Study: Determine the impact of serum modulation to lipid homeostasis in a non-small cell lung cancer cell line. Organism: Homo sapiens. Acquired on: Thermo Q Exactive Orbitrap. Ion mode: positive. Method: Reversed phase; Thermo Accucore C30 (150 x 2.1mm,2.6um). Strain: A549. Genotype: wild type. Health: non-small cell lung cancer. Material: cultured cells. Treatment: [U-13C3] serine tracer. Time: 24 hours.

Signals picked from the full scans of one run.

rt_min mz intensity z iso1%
18.14 439.202 3.1e5 - -
18.14 911.282 3.0e5 - -
18.14 397.146 2.6e5 - -
18.14 667.448 2.1e5 - -
18.14 650.643 1.8e5 - -
18.14 1379.002 1.6e5 - -
18.14 737.611 1.4e5 - -
18.14 503.107 1.1e5 - -
18.15 629.550 5.6e5 1 49
18.15 736.543 5.5e5 1 41
18.15 873.621 5.3e5 1 45
18.15 819.528 4.8e5 1 61
18.15 726.462 3.1e5 1 43
18.15 1348.883 2.8e5 - -
18.15 731.492 2.6e5 - -
18.15 251.046 2.6e5 - -
18.15 889.579 2.5e5 1 50
18.15 844.580 2.4e5 - -
18.15 383.140 2.3e5 - -
18.15 653.549 1.7e5 - -
18.15 833.544 1.7e5 - -
18.15 420.222 1.6e5 - -
18.15 651.533 1.3e5 - -
18.15 858.278 1.2e5 - -
18.15 406.138 1.2e5 - -
18.15 322.185 9.8e4 - -
18.16 739.543 3.7e5 - -
18.16 648.496 3.3e5 - -
18.16 715.544 3.2e5 - -
18.16 596.565 2.2e5 - -
18.16 911.560 2.1e5 - -
18.16 694.495 1.5e5 - -
18.16 698.358 1.5e5 - -
18.16 319.284 1.3e5 - -
18.17 930.605 6.9e5 1 54
18.17 551.303 1.9e5 - -
18.17 825.609 1.5e5 - -
18.17 1072.305 1.4e5 - -
18.17 556.441 1.3e5 - -
18.17 726.503 1.2e5 - -
18.18 983.619 4.7e5 1 33
18.18 568.534 3.4e5 1 40
18.18 563.503 3.0e5 - -
18.18 736.607 2.0e5 - -
18.18 779.593 1.3e5 - -
18.18 1355.001 1.2e5 - -
18.18 341.099 1.0e5 - -
18.19 812.506 2.0e5 - -
18.19 561.560 1.6e5 - -
18.19 535.433 1.5e5 - -
18.19 804.490 1.0e5 - -
18.19 334.185 8.9e4 - -
18.20 555.175 2.0e5 - -
18.20 580.602 4.1e5 - -
18.20 589.518 3.8e5 1 39
18.20 849.617 3.7e5 - -
18.20 530.477 3.1e5 - -
18.20 495.440 2.1e5 - -
18.20 590.228 1.2e5 - -
18.20 612.162 1.1e5 - -
18.21 771.562 3.4e5 - -
18.21 610.613 3.2e5 - -
18.21 752.519 2.7e5 - -
18.21 757.593 1.1e5 - -
18.22 886.631 4.9e5 1 62
18.22 554.176 4.7e5 - -
18.22 696.493 3.4e5 1 35
18.22 1157.010 2.9e5 1 86
18.22 563.576 2.8e5 - -
18.22 630.331 1.5e5 - -
18.22 356.068 1.4e5 - -
18.22 604.347 1.0e5 - -
18.22 484.347 1.0e5 - -
18.22 425.310 8.9e4 - -
18.23 581.605 2.0e5 - -
18.23 556.172 1.7e5 - -
18.23 521.455 1.3e5 - -
18.24 891.300 5.4e5 1 38
18.24 769.494 3.5e5 - -
18.24 850.619 1.0e5 - -
18.24 532.439 1.0e5 - -
18.25 780.632 2.5e5 1 57
18.25 874.274 2.2e5 - -
18.25 533.493 2.1e5 - -
18.25 756.588 2.1e5 - -
18.25 849.289 1.9e5 - -
18.25 776.519 1.6e5 - -
18.25 371.326 1.3e5 - -
18.25 1386.972 1.3e5 1 121
18.25 1036.260 1.2e5 - -
18.25 522.204 1.2e5 - -
18.25 936.648 1.1e5 - -
18.25 248.058 8.5e4 - -
18.26 556.493 5.0e5 1 36
18.26 762.483 3.9e5 - -
18.26 613.518 2.1e5 - -
18.26 1398.027 1.6e5 - -
18.26 591.534 1.4e5 - -
18.26 399.250 1.1e5 - -
18.26 330.278 1.0e5 - -
18.27 361.273 7.2e5 1 26
18.27 760.219 3.6e5 - -
18.27 848.555 1.8e5 - -
18.27 962.625 1.5e5 1 65
18.27 419.315 1.2e5 - -
18.27 1100.274 1.2e5 - -
18.27 844.223 1.2e5 - -
18.27 311.257 1.1e5 - -
18.27 776.541 1.1e5 - -
18.27 1314.310 1.0e5 - -
18.27 763.413 1.0e5 - -
18.27 253.274 8.7e4 - -
18.28 484.281 5.8e5 1 34
18.28 364.260 5.6e5 1 22
18.28 723.660 2.6e5 - -
18.28 285.184 1.1e5 - -
18.28 706.565 1.0e5 - -
18.28 240.231 9.0e4 - -
18.29 848.613 5.9e5 - -
18.29 463.130 2.1e5 - -
18.29 266.283 1.9e5 - -
18.29 630.191 1.5e5 - -
18.29 390.276 1.5e5 - -
18.29 342.107 1.3e5 - -
18.29 778.525 1.2e5 - -
18.29 972.249 1.1e5 - -
18.29 470.259 1.1e5 - -
18.29 614.522 1.0e5 - -
18.29 338.144 9.5e4 - -
18.29 531.407 9.1e4 - -
18.30 967.315 3.3e5 1 80
18.30 781.574 2.7e5 - -
18.30 763.485 2.3e5 - -
18.30 552.273 1.3e5 - -
18.30 778.228 1.1e5 - -
18.31 818.426 2.5e5 - -
18.31 521.503 2.5e5 - -
18.31 861.666 1.7e5 - -
18.31 749.516 1.6e5 - -
18.31 682.633 1.3e5 - -
18.31 708.685 1.0e5 - -
18.31 770.496 1.0e5 - -
18.31 329.210 9.9e4 - -
18.32 719.605 7.0e5 1 54
18.32 721.613 4.9e5 1 37
18.32 779.552 4.4e5 - -
18.32 762.543 4.3e5 1 64
18.32 940.680 3.8e5 1 54
18.32 764.555 3.8e5 1 43
18.32 832.239 2.5e5 - -
18.32 806.545 1.4e5 - -
18.33 817.567 6.2e5 - -
18.33 858.597 6.1e5 1 44
18.33 939.820 4.6e5 - -
18.33 966.315 4.0e5 - -
18.33 587.550 3.9e5 1 39
18.33 582.508 3.2e5 - -
18.33 445.119 3.0e5 - -
18.33 672.489 2.5e5 - -
18.33 373.097 1.4e5 - -
18.33 755.577 1.4e5 - -
18.33 528.373 1.3e5 - -
18.33 1221.345 1.1e5 - -
18.34 388.393 1.3e5 - -
18.34 489.146 1.3e5 - -
18.34 275.257 1.1e5 - -
18.34 882.596 1.1e5 - -
18.34 537.535 9.7e4 - -
18.35 956.846 6.7e5 1 72
18.35 653.142 1.6e5 - -
18.35 430.087 1.6e5 - -
18.35 600.467 1.0e5 - -
18.35 420.222 1.0e5 - -
18.36 651.144 3.7e5 - -
18.36 804.589 3.6e5 1 59
18.36 940.823 3.4e5 - -
18.36 281.050 1.6e5 - -
18.36 841.567 1.5e5 - -
18.36 713.236 1.0e5 - -
18.37 721.583 7.2e5 - -
18.37 770.060 4.0e5 - -
18.37 753.589 2.8e5 - -
18.37 1125.847 2.8e5 - -
18.37 1397.012 2.0e5 - -
18.37 612.162 1.2e5 - -
18.37 357.066 1.1e5 - -
18.37 242.356 8.9e4 - -
18.38 707.576 2.7e5 - -
18.38 243.308 2.2e5 - -
18.39 522.514 6.9e5 - -
18.39 850.554 5.6e5 - -
18.39 932.622 5.5e5 1 64
18.39 912.645 3.4e5 - -
18.39 745.559 3.1e5 2 84
18.39 655.564 1.2e5 - -
18.40 429.088 4.6e5 - -
18.40 806.604 3.3e5 - -
18.40 982.255 2.6e5 - -
18.40 801.608 2.5e5 - -
18.40 1127.863 1.7e5 - -
